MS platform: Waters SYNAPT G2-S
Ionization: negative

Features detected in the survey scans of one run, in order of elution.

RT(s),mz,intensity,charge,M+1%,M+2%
225,625.132,9.5e2,1,43,-
225,740.244,9.2e2,-,-,-
225,443.186,8.5e2,-,-,-
225,361.147,8.3e2,-,-,-
225,667.118,6.9e2,-,-,-
225,463.051,6.8e2,-,-,-
225,489.097,6.0e2,-,-,-
225,499.211,5.1e2,-,-,-
225,270.005,4.9e2,-,-,-
225,429.172,4.7e2,-,-,-
225,311.146,4.5e2,-,-,-
225,465.057,3.9e2,-,-,-
225,320.933,3.2e2,-,-,-
225,477.099,3.1e2,-,-,-
225,214.964,3.0e2,-,-,-
225,475.079,2.9e2,-,-,-
225,527.033,2.5e2,-,-,-
225,213.112,2.4e2,-,-,-
225,352.017,2.2e2,-,-,-
226,674.141,2.6e3,-,-,-
226,271.059,2.6e3,1,20,-
226,336.145,1.8e3,1,25,-
226,307.131,1.7e3,-,-,-
226,303.989,1.4e3,-,-,-
226,164.071,1.0e3,-,-,-
226,405.172,1.0e3,-,-,-
226,594.284,9.1e2,1,35,-
226,895.177,6.5e2,-,-,-
226,395.132,6.2e2,-,-,-
226,461.103,5.4e2,-,-,-
226,598.116,4.5e2,-,-,-
226,473.066,4.3e2,-,-,-
226,588.235,4.3e2,-,-,-
226,529.055,3.8e2,-,-,-
226,259.026,2.4e2,-,-,-
227,193.034,3.4e3,-,-,-
227,379.209,3.3e3,1,23,-
227,383.167,3.0e3,-,-,-
227,547.138,2.7e3,1,25,-
227,477.134,1.7e3,-,-,-
227,367.209,6.3e2,-,-,-
227,413.141,6.2e2,-,-,-
227,227.127,6.1e2,-,-,-
227,661.141,4.8e2,-,-,-
227,743.214,4.5e2,-,-,-
227,381.154,4.0e2,-,-,-
227,595.122,3.7e2,-,-,-
227,236.055,3.5e2,-,-,-
227,415.157,2.7e2,-,-,-
227,284.025,2.7e2,-,-,-
228,269.138,1.3e3,-,-,-
228,887.188,1.1e3,-,-,-
228,369.156,9.8e2,-,-,-
228,421.157,5.0e2,-,-,-
228,339.051,3.6e2,-,-,-
229,636.166,2.7e3,-,-,-
229,447.152,7.8e2,-,-,-
229,515.078,7.1e2,-,-,-
229,232.974,6.0e2,-,-,-
229,817.280,5.8e2,-,-,-
229,103.003,3.2e2,-,-,-
230,439.096,4.4e3,1,22,-
230,113.024,4.3e3,-,-,-
230,242.138,4.3e3,1,13,-
230,873.189,3.2e3,1,28,-
230,241.085,2.8e3,1,17,-
230,380.171,2.7e3,-,-,-
230,807.331,2.5e3,-,-,-
230,485.100,2.4e3,1,32,-
230,399.104,1.2e3,-,-,-
230,517.037,1.1e3,-,-,-
230,355.114,9.8e2,-,-,-
230,455.070,8.9e2,-,-,-
230,243.121,8.5e2,-,-,-
230,121.029,5.5e2,-,-,-
230,135.044,4.8e2,-,-,-
230,829.311,4.2e2,-,-,-
230,625.126,3.8e2,-,-,-
230,285.038,3.2e2,-,-,-
230,417.777,3.2e2,-,-,-
231,851.229,2.8e3,1,70,-
231,269.043,2.6e3,1,15,-
231,123.045,2.4e3,-,-,-
231,501.067,1.1e3,-,-,-
231,865.244,9.3e2,-,-,-
231,306.993,7.5e2,-,-,-
231,659.150,4.0e2,-,-,-
231,418.159,2.9e2,-,-,-
233,801.284,3.1e3,1,36,-
233,447.125,3.1e3,1,22,-
233,245.138,2.5e3,1,12,-
233,387.198,2.3e3,-,-,-
233,455.091,1.1e3,-,-,-
233,512.268,1.1e3,-,-,-
233,823.267,9.3e2,-,-,-
233,167.036,2.5e2,-,-,-
234,193.034,4.0e3,-,-,-
234,256.153,3.7e3,1,15,-
234,186.112,2.6e3,-,-,-
234,287.148,1.4e3,-,-,-
234,451.152,8.1e2,-,-,-
234,187.096,8.0e2,-,-,-
234,577.111,7.4e2,-,-,-
234,648.224,5.5e2,-,-,-
234,381.174,5.0e2,-,-,-
234,201.111,3.0e2,-,-,-
234,535.099,2.6e2,-,-,-
234,286.034,2.1e2,-,-,-
235,285.179,3.1e3,-,-,-
235,255.122,6.1e2,-,-,-
235,1080.564,3.0e2,-,-,-
235,469.070,2.1e2,-,-,-
236,347.131,1.6e3,-,-,-
236,191.074,1.1e3,-,-,-
236,403.192,1.0e3,-,-,-
236,325.091,4.1e2,-,-,-
236,473.195,3.2e2,-,-,-
236,241.143,2.9e2,-,-,-
236,529.063,2.8e2,-,-,-
237,282.133,2.6e3,-,-,-
237,251.127,2.3e3,-,-,-
237,199.096,1.1e3,-,-,-
237,411.074,9.9e2,-,-,-
237,361.147,6.2e2,-,-,-
237,315.192,4.2e2,-,-,-
237,671.205,4.0e2,-,-,-
237,526.227,3.4e2,-,-,-
237,313.164,3.4e2,-,-,-
237,314.039,3.2e2,-,-,-
237,272.053,3.1e2,-,-,-
237,349.141,2.9e2,-,-,-
238,503.113,4.0e3,1,27,-
238,591.165,3.1e3,1,32,-
238,418.204,1.5e3,-,-,-
238,329.064,1.3e3,-,-,-
238,253.049,9.2e2,-,-,-
238,457.109,9.1e2,-,-,-
238,547.137,8.2e2,-,-,-
238,349.184,7.1e2,-,-,-
238,315.186,5.5e2,-,-,-
238,573.079,4.6e2,-,-,-
238,527.074,4.5e2,-,-,-
238,271.022,4.0e2,-,-,-
238,283.151,4.0e2,-,-,-
238,360.146,3.6e2,-,-,-
238,319.163,3.4e2,-,-,-
238,345.113,2.6e2,-,-,-
238,491.079,2.2e2,-,-,-
238,324.141,2.1e2,-,-,-
239,348.145,2.1e3,1,23,-
239,347.168,1.8e3,1,23,-
239,342.237,1.1e3,-,-,-
239,270.132,1.1e3,-,-,-
239,247.154,6.6e2,-,-,-
239,431.096,5.5e2,-,-,-
239,446.197,5.2e2,-,-,-
239,391.191,3.6e2,-,-,-
239,284.148,2.3e2,-,-,-
240,256.154,3.1e3,-,-,-
240,593.179,1.1e3,-,-,-
240,173.081,5.2e2,-,-,-
240,322.128,3.1e2,-,-,-
240,272.148,2.3e2,-,-,-
241,465.192,4.1e3,-,-,-
241,276.085,2.4e3,1,14,-
241,167.071,2.2e3,-,-,-
241,215.128,1.1e3,-,-,-
241,287.185,1.0e3,-,-,-
241,400.192,8.3e2,-,-,-
241,427.196,5.8e2,-,-,-
241,240.123,5.2e2,-,-,-
241,266.138,4.8e2,-,-,-
241,273.170,3.7e2,-,-,-
241,467.196,3.2e2,-,-,-
241,475.157,3.1e2,-,-,-
241,316.120,3.0e2,-,-,-
241,382.170,2.6e2,-,-,-
241,475.213,2.4e2,-,-,-
242,447.124,3.7e3,1,30,-
242,169.086,3.2e3,-,-,-
242,373.147,2.5e3,1,20,-
242,225.051,2.1e3,-,-,-
242,475.082,1.9e3,1,32,-
242,413.144,1.9e3,1,25,-
242,461.104,1.2e3,1,22,-
242,271.049,1.2e3,-,-,-
242,435.126,1.2e3,-,-,-
242,234.076,6.9e2,-,-,-
242,461.068,6.7e2,-,-,-
242,383.132,5.2e2,-,-,-
242,323.068,4.8e2,-,-,-
242,317.194,4.5e2,-,-,-
242,255.159,4.4e2,-,-,-
242,428.132,4.0e2,-,-,-
242,277.065,3.3e2,-,-,-
242,429.202,3.0e2,-,-,-
242,481.237,3.0e2,-,-,-
242,397.146,2.8e2,-,-,-
242,329.027,2.8e2,-,-,-
242,160.041,2.4e2,-,-,-
242,229.016,2.3e2,-,-,-
242,459.220,2.3e2,-,-,-
244,170.082,4.1e3,-,-,-
244,123.081,9.3e2,-,-,-
244,419.160,8.6e2,-,-,-
244,265.001,6.4e2,-,-,-
244,143.107,5.9e2,-,-,-
244,319.137,4.9e2,-,-,-
244,333.150,3.3e2,-,-,-
244,377.180,3.0e2,-,-,-
244,391.142,2.5e2,-,-,-
244,427.156,2.3e2,-,-,-
245,242.139,3.5e3,-,-,-
245,321.154,2.7e3,-,-,-
245,271.153,7.6e2,-,-,-
245,425.177,7.6e2,-,-,-
245,259.153,4.9e2,-,-,-
245,441.081,3.9e2,-,-,-
245,471.182,3.6e2,-,-,-
245,305.109,2.8e2,-,-,-
245,309.099,2.1e2,-,-,-
246,401.178,2.6e3,1,19,-
246,185.117,2.5e3,-,-,-
246,347.132,1.5e3,-,-,-
246,507.144,1.5e3,-,-,-
246,427.191,9.3e2,-,-,-
246,271.115,6.6e2,-,-,-
246,123.118,5.5e2,-,-,-
246,241.108,4.3e2,-,-,-
246,363.102,3.6e2,-,-,-
246,285.168,2.6e2,-,-,-
247,311.111,3.5e3,1,20,-
247,477.099,6.3e2,-,-,-
247,411.077,5.6e2,-,-,-
247,415.194,5.1e2,-,-,-
247,409.107,2.7e2,-,-,-
247,337.036,2.2e2,-,-,-
248,184.097,1.9e3,-,-,-
248,418.205,1.5e3,1,22,-
248,228.122,8.5e2,-,-,-
248,375.163,7.7e2,-,-,-
248,429.209,5.8e2,-,-,-
248,565.113,4.5e2,-,-,-
248,286.165,3.3e2,-,-,-
248,441.170,2.9e2,-,-,-
248,473.104,2.3e2,-,-,-
249,389.141,2.4e3,-,-,-
249,383.168,1.2e3,-,-,-
249,196.097,1.1e3,1,15,-
249,449.105,9.1e2,1,42,-
249,193.035,8.7e2,-,-,-
249,186.113,8.3e2,-,-,-
249,319.136,6.1e2,-,-,-
249,281.137,6.0e2,-,-,-
249,211.060,3.7e2,-,-,-
249,169.122,2.8e2,-,-,-
249,403.156,2.7e2,-,-,-
249,373.109,2.7e2,-,-,-
249,214.965,2.5e2,-,-,-
249,454.206,2.1e2,-,-,-
249,285.132,2.1e2,-,-,-
250,266.102,1.9e3,-,-,-
250,305.122,1.8e3,-,-,-
250,239.127,1.4e3,-,-,-
250,113.024,1.2e3,-,-,-
250,297.095,9.2e2,-,-,-
250,345.153,6.5e2,-,-,-
250,294.135,6.0e2,-,-,-
250,255.122,4.6e2,-,-,-
250,404.170,3.3e2,-,-,-
250,343.136,3.0e2,-,-,-
250,352.018,2.8e2,-,-,-
250,215.127,2.3e2,-,-,-
250,789.211,2.2e2,-,-,-
251,139.076,2.5e3,-,-,-
251,219.138,2.1e3,-,-,-
251,331.113,1.7e3,-,-,-
251,201.128,1.2e3,-,-,-
251,138.068,8.2e2,-,-,-
251,405.210,8.1e2,-,-,-
251,289.127,7.3e2,-,-,-
251,429.173,5.9e2,-,-,-
251,307.126,4.8e2,-,-,-
251,519.145,4.5e2,-,-,-
251,270.136,4.2e2,-,-,-
251,404.209,3.8e2,-,-,-
251,271.058,3.0e2,-,-,-
251,443.148,2.8e2,-,-,-
251,406.175,2.2e2,-,-,-
252,201.112,9.0e2,-,-,-
252,199.097,8.8e2,-,-,-
252,455.148,8.5e2,-,-,-
252,313.185,7.2e2,-,-,-
252,475.087,4.3e2,-,-,-
252,299.054,4.2e2,-,-,-
252,477.134,4.2e2,-,-,-
252,236.091,2.2e2,-,-,-
253,361.184,4.0e3,1,24,-
253,173.081,3.9e3,-,-,-
253,377.177,1.6e3,-,-,-
253,129.092,1.4e3,-,-,-
253,273.006,1.2e3,1,13,-
253,252.032,7.7e2,-,-,-
253,249.076,4.7e2,-,-,-
253,346.984,4.2e2,-,-,-
253,265.144,3.3e2,-,-,-
253,315.099,2.3e2,-,-,-
253,411.163,2.2e2,-,-,-
255,371.168,1.6e3,-,-,-
255,243.123,1.5e3,-,-,-
255,411.122,9.8e2,-,-,-
255,251.127,8.8e2,-,-,-
255,625.134,5.7e2,-,-,-
255,429.168,5.0e2,-,-,-
255,449.199,4.3e2,-,-,-
255,342.181,3.9e2,-,-,-
256,389.142,4.0e3,1,18,7
256,736.145,1.9e3,1,46,-
256,262.068,6.7e2,-,-,-
256,213.112,5.2e2,-,-,-
256,381.152,4.1e2,-,-,-
256,491.077,2.6e2,-,-,-
256,178.050,2.6e2,-,-,-
257,1035.190,3.9e3,1,69,-
257,311.054,3.9e3,1,23,6
257,515.080,3.2e3,1,22,23
257,268.036,1.7e3,-,-,-
257,337.031,1.1e3,-,-,-
257,473.104,1.1e3,-,-,-
257,347.168,8.9e2,-,-,-
257,539.073,5.5e2,-,-,-
257,291.064,4.8e2,-,-,-
257,695.174,4.6e2,-,-,-
257,601.046,4.3e2,-,-,-
257,474.083,4.0e2,-,-,-
257,295.153,3.3e2,-,-,-
257,267.029,3.1e2,-,-,-
257,323.004,2.4e2,-,-,-
257,472.160,2.2e2,-,-,-
258,171.102,3.8e3,-,-,-
258,361.147,3.3e3,-,-,-
258,925.259,1.3e3,1,45,-
258,359.168,9.7e2,-,-,-
258,604.232,8.3e2,-,-,-
258,485.108,5.0e2,-,-,-
258,259.107,4.0e2,-,-,-
258,289.163,3.4e2,-,-,-
258,301.164,2.2e2,-,-,-
259,453.170,4.4e3,1,19,-
259,793.351,2.5e3,1,41,-
259,254.138,1.7e3,-,-,-
259,604.238,1.3e3,1,46,-
259,431.188,1.0e3,-,-,-
259,153.092,8.9e2,-,-,-
259,515.138,7.7e2,-,-,-
259,379.009,7.5e2,-,-,-
259,193.050,4.0e2,-,-,-
259,215.129,3.4e2,-,-,-
259,469.143,3.3e2,-,-,-
259,269.098,2.6e2,-,-,-
260,137.024,1.8e3,1,14,-
260,387.163,9.7e2,-,-,-
260,252.086,4.1e2,-,-,-
260,315.179,3.2e2,-,-,-
260,381.015,3.1e2,-,-,-
260,415.156,2.8e2,-,-,-
260,299.147,2.7e2,-,-,-
260,461.067,2.2e2,-,-,-
261,243.079,2.4e3,-,-,-
261,463.121,7.9e2,1,29,-
261,455.092,5.6e2,-,-,-
261,172.076,5.1e2,-,-,-
261,273.075,3.7e2,-,-,-
261,526.026,3.2e2,-,-,-
262,277.127,1.6e3,-,-,-
262,155.108,1.2e3,-,-,-
262,347.132,9.7e2,-,-,-
262,292.114,9.1e2,-,-,-
262,405.173,8.2e2,-,-,-
262,193.035,7.2e2,-,-,-
262,311.066,6.2e2,-,-,-
262,209.093,5.7e2,-,-,-
262,169.086,4.8e2,-,-,-
262,157.123,4.7e2,-,-,-
262,407.188,4.4e2,-,-,-
262,441.173,4.1e2,-,-,-
262,319.069,3.6e2,-,-,-
262,227.128,3.5e2,-,-,-
262,455.176,3.4e2,-,-,-
262,323.054,3.1e2,-,-,-
263,385.147,3.8e3,1,18,-
263,284.148,1.8e3,-,-,-
263,485.161,1.6e3,1,47,-
263,199.097,9.4e2,-,-,-
263,277.163,6.7e2,-,-,-
263,407.128,5.0e2,-,-,-
263,221.079,4.6e2,-,-,-
263,425.169,3.3e2,-,-,-
263,280.116,2.9e2,-,-,-
263,239.128,2.6e2,-,-,-
